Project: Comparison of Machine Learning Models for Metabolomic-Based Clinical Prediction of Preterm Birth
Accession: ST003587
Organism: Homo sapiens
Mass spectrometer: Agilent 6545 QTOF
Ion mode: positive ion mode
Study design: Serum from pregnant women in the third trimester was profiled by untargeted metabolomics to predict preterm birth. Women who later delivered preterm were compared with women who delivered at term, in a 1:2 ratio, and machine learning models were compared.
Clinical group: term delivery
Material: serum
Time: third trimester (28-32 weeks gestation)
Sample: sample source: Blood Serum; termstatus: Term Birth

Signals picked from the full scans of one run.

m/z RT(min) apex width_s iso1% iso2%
366.181 7.43 1.3e3 5 31 -
243.941 7.43 1.3e3 3 - -
453.207 7.43 9.0e2 5 - -
260.931 7.43 8.2e2 4 - -
231.143 7.43 7.3e2 5 - -
589.248 7.43 6.8e2 5 - -
525.254 7.43 6.7e2 4 - -
574.172 7.43 6.5e2 4 - -
240.129 7.44 3.1e3 5 30 -
356.194 7.44 1.9e3 4 39 -
190.000 7.44 1.9e3 6 - -
405.077 7.44 1.8e3 6 - -
456.283 7.44 1.3e3 4 47 -
369.188 7.44 1.3e3 7 28 -
319.082 7.44 1.2e3 6 - -
488.225 7.44 1.1e3 4 29 -
321.083 7.44 9.0e2 4 - -
350.217 7.44 8.9e2 3 35 -
145.122 7.44 8.4e2 4 - -
483.242 7.44 7.8e2 4 - -
623.229 7.44 7.7e2 6 - -
352.198 7.44 6.4e2 4 - -
357.694 7.44 6.1e2 3 - -
276.156 7.45 2.0e3 4 - -
246.619 7.45 1.6e3 4 - -
401.219 7.45 6.1e2 5 - -
364.116 7.46 1.0e3 7 - -
376.183 7.46 6.2e2 5 - -
245.114 7.47 2.6e3 4 - -
290.268 7.47 1.1e3 4 - -
313.097 7.47 8.9e2 9 - -
185.153 7.47 6.2e2 5 - -
392.729 7.47 1.6e3 3 50 -
280.188 7.47 5.9e2 4 - -
175.080 7.48 1.1e3 10 - -
292.189 7.48 8.8e2 3 - -
211.168 7.48 8.4e2 4 - -
385.182 7.48 6.4e2 9 - -
313.197 7.48 3.1e3 5 17 -
172.028 7.48 2.3e3 9 - -
289.140 7.48 1.5e3 4 - -
310.200 7.48 1.4e3 4 - -
369.223 7.48 1.4e3 3 20 -
129.057 7.48 8.1e2 9 - -
319.151 7.48 6.5e2 5 - -
281.135 7.49 2.1e3 5 - -
303.155 7.49 9.5e2 4 - -
409.182 7.49 8.5e2 4 - -
353.155 7.49 6.4e2 4 - -
155.106 7.49 6.4e2 4 - -
315.176 7.50 7.2e2 7 - -
233.151 7.50 7.1e2 4 - -
293.135 7.50 3.9e3 4 15 -
318.075 7.50 1.5e3 10 - -
259.129 7.50 1.4e3 4 - -
365.155 7.50 9.6e2 4 - -
387.233 7.50 6.1e2 9 - -
263.161 7.51 4.5e3 4 15 -
163.112 7.51 1.7e3 4 - -
311.145 7.51 1.5e3 5 26 -
247.126 7.51 1.1e3 1 - -
359.202 7.51 7.3e2 5 - -
261.169 7.51 6.8e2 4 - -
235.130 7.52 1.0e3 12 - -
217.119 7.52 2.1e3 3 - -
293.171 7.52 2.0e3 9 21 -
261.145 7.52 9.7e2 8 - -
295.187 7.53 2.7e3 4 20 -
211.130 7.53 2.1e3 4 - -
243.158 7.53 1.1e3 3 - -
403.229 7.53 8.1e2 7 - -
233.106 7.53 1.6e3 4 - -
288.288 7.53 6.8e2 6 - -
179.104 7.53 6.6e2 4 - -
528.318 7.55 1.4e3 11 71 -
769.489 7.55 7.0e2 11 44 -
550.331 7.56 1.2e3 10 29 -
295.150 7.56 2.0e3 7 19 -
367.210 7.56 1.3e3 4 - -
484.793 7.56 1.2e3 9 31 -
244.226 7.56 6.6e2 5 - -
462.279 7.57 2.4e3 9 47 -
393.187 7.57 1.8e3 3 26 -
309.144 7.57 1.1e3 4 - -
418.754 7.57 1.0e3 8 - -
451.228 7.57 5.9e2 5 - -
212.088 7.57 5.8e2 4 - -
681.437 7.57 1.3e3 8 35 -
550.832 7.57 7.1e2 9 - -
272.258 7.57 6.0e2 3 - -
259.093 7.58 3.6e3 3 13 -
506.305 7.58 2.2e3 8 48 -
396.239 7.58 1.9e3 9 49 -
374.226 7.58 1.0e3 11 54 -
440.265 7.58 2.5e3 9 42 -
725.464 7.58 9.8e2 9 - -
219.135 7.58 8.8e2 6 - -
484.292 7.59 2.4e3 9 - -
418.252 7.60 2.5e3 10 13 -
572.344 7.60 9.4e2 9 - -
